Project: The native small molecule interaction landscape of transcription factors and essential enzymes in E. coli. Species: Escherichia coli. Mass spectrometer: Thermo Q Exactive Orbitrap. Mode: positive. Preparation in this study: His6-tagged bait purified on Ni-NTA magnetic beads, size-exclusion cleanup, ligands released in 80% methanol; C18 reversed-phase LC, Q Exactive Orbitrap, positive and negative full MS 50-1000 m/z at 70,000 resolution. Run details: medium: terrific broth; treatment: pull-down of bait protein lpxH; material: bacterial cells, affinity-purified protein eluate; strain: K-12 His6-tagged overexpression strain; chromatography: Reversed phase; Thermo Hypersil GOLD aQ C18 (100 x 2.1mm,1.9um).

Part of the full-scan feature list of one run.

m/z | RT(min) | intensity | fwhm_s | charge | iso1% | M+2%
792.581 | 8.29 | 4.3e5 | 6 | - | - | -
836.607 | 8.29 | 2.7e5 | 6 | - | - | -
118.088 | 8.31 | 8.8e5 | 11 | - | - | -
118.259 | 8.31 | 1.7e5 | 57 | - | - | -
292.180 | 8.31 | 1.5e5 | 12 | - | - | -
118.225 | 8.31 | 1.3e5 | 21 | - | - | -
704.529 | 8.33 | 6.4e5 | 6 | 1 | 53 | -
748.555 | 8.33 | 5.9e5 | 6 | - | - | -
720.523 | 8.33 | 3.6e5 | 5 | - | - | -
676.497 | 8.33 | 3.0e5 | 5 | - | - | -
660.503 | 8.35 | 5.7e5 | 6 | 1 | 59 | -
616.477 | 8.35 | 3.6e5 | 6 | - | - | -
242.283 | 8.37 | 4.9e7 | 20 | 1 | 16 | 2
1353.918 | 8.37 | 7.8e5 | 6 | 1 | 53 | 30
1352.893 | 8.37 | 6.2e5 | 5 | - | - | -
1324.858 | 8.37 | 5.2e5 | 6 | 1 | 82 | -
1397.940 | 8.37 | 4.4e5 | 5 | 1 | 119 | -
1369.889 | 8.37 | 3.8e5 | 6 | - | - | -
142.158 | 8.37 | 3.4e5 | 15 | - | - | -
319.191 | 8.37 | 1.8e5 | 21 | - | - | -
1132.761 | 8.39 | 3.8e6 | 6 | 1 | 56 | -
1176.787 | 8.39 | 2.7e6 | 6 | - | - | -
1220.813 | 8.39 | 2.0e6 | 5 | - | - | -
1192.781 | 8.39 | 1.7e6 | 6 | 1 | 70 | 32
1236.808 | 8.39 | 1.3e6 | 6 | 1 | 56 | -
1264.839 | 8.39 | 1.3e6 | 5 | - | - | -
1265.860 | 8.39 | 1.1e6 | 6 | 1 | 65 | 30
824.577 | 8.39 | 9.0e5 | 6 | 1 | 46 | -
1308.866 | 8.39 | 8.4e5 | 6 | - | - | -
1280.833 | 8.39 | 8.2e5 | 6 | 1 | 73 | 31
840.573 | 8.39 | 3.4e5 | 5 | - | - | -
1442.972 | 8.39 | 2.2e5 | 6 | - | - | -
1000.682 | 8.41 | 6.1e6 | 6 | 1 | 57 | 20
1044.708 | 8.41 | 5.9e6 | 6 | 1 | 62 | 18
956.656 | 8.41 | 5.8e6 | 6 | 1 | 60 | 18
1088.735 | 8.41 | 4.5e6 | 6 | 1 | 64 | 20
912.630 | 8.41 | 3.8e6 | 6 | 1 | 58 | 22
1016.677 | 8.41 | 3.1e6 | 6 | 1 | 59 | 20
1060.703 | 8.41 | 3.0e6 | 6 | 1 | 70 | 24
972.650 | 8.41 | 2.8e6 | 6 | 1 | 58 | 21
1104.729 | 8.41 | 2.6e6 | 6 | 1 | 64 | 24
1148.755 | 8.41 | 2.3e6 | 6 | 1 | 63 | 25
868.604 | 8.41 | 2.3e6 | 6 | 1 | 54 | -
928.625 | 8.41 | 1.8e6 | 6 | 1 | 58 | -
884.598 | 8.41 | 1.1e6 | 6 | 1 | 51 | -
1178.821 | 8.41 | 1.0e6 | 6 | 1 | 48 | -
1134.795 | 8.41 | 9.4e5 | 7 | - | - | -
1309.894 | 8.41 | 7.9e5 | 7 | 1 | 83 | 31
1222.844 | 8.43 | 1.1e6 | 7 | 1 | 38 | -
1146.776 | 8.43 | 6.6e5 | 6 | - | - | -
938.674 | 8.43 | 6.6e5 | 5 | - | - | -
1102.750 | 8.43 | 6.4e5 | 5 | - | - | -
1190.802 | 8.43 | 4.1e5 | 5 | - | - | -
1250.823 | 8.43 | 2.7e5 | 7 | - | - | -
894.648 | 8.45 | 7.4e5 | 6 | 1 | 64 | -
970.671 | 8.45 | 6.4e5 | 6 | 1 | 76 | -
1058.724 | 8.45 | 5.9e5 | 6 | - | - | -
910.643 | 8.45 | 5.5e5 | 7 | - | - | -
926.645 | 8.45 | 5.1e5 | 7 | - | - | -
1014.697 | 8.45 | 4.9e5 | 6 | 1 | 87 | -
1206.798 | 8.45 | 4.8e5 | 6 | 1 | 46 | -
850.623 | 8.47 | 1.8e6 | 6 | 1 | 44 | -
866.618 | 8.47 | 9.8e5 | 6 | 1 | 66 | -
1118.745 | 8.47 | 6.5e5 | 5 | - | - | -
1074.718 | 8.47 | 5.6e5 | 6 | 1 | 51 | -
1192.840 | 8.47 | 4.7e5 | 5 | - | - | -
1030.692 | 8.47 | 4.6e5 | 6 | 1 | 84 | -
1162.770 | 8.47 | 3.8e5 | 7 | 1 | 107 | -
986.666 | 8.47 | 3.5e5 | 5 | - | - | -
806.596 | 8.49 | 3.7e6 | 5 | 1 | 38 | -
822.591 | 8.49 | 2.3e6 | 6 | 1 | 53 | -
748.555 | 8.49 | 4.3e5 | 5 | - | - | -
762.570 | 8.51 | 6.8e6 | 5 | 1 | 38 | 13
778.565 | 8.51 | 3.4e6 | 6 | 1 | 41 | 16
235.330 | 8.51 | 6.3e5 | 9 | - | - | -
333.204 | 8.51 | 4.3e5 | 24 | - | - | -
727.459 | 8.51 | 2.6e5 | 5 | - | - | -
718.544 | 8.53 | 7.9e6 | 5 | 1 | 49 | 11
734.539 | 8.53 | 4.8e6 | 6 | 1 | 46 | 12
118.158 | 8.53 | 1.2e6 | 7 | - | - | -
704.529 | 8.53 | 7.0e5 | 6 | - | - | -
674.519 | 8.55 | 1.0e7 | 5 | 1 | 41 | 12
630.492 | 8.55 | 6.5e6 | 6 | 1 | 37 | 10
690.513 | 8.55 | 5.8e6 | 6 | 1 | 42 | 12
646.487 | 8.55 | 4.8e6 | 6 | 1 | 41 | 7
660.503 | 8.55 | 1.0e6 | 5 | - | - | -
616.477 | 8.55 | 9.9e5 | 6 | - | - | -
223.254 | 8.55 | 7.1e5 | 20 | - | - | -
595.380 | 8.55 | 7.1e5 | 3 | - | - | -
238.246 | 8.55 | 5.5e5 | 12 | - | - | -
639.406 | 8.55 | 4.8e5 | 6 | - | - | -
655.380 | 8.55 | 4.4e5 | 5 | - | - | -
450.319 | 8.55 | 3.3e5 | 13 | - | - | -
307.258 | 8.55 | 2.4e5 | 9 | - | - | -
602.461 | 8.57 | 2.1e6 | 6 | 1 | 36 | -
567.328 | 8.57 | 5.4e5 | 7 | - | - | -
551.354 | 8.57 | 4.8e5 | 6 | - | - | -
240.222 | 8.57 | 2.6e5 | 21 | - | - | -
199.217 | 8.57 | 2.2e5 | 8 | - | - | -
586.466 | 8.59 | 2.3e6 | 7 | 1 | 35 | -
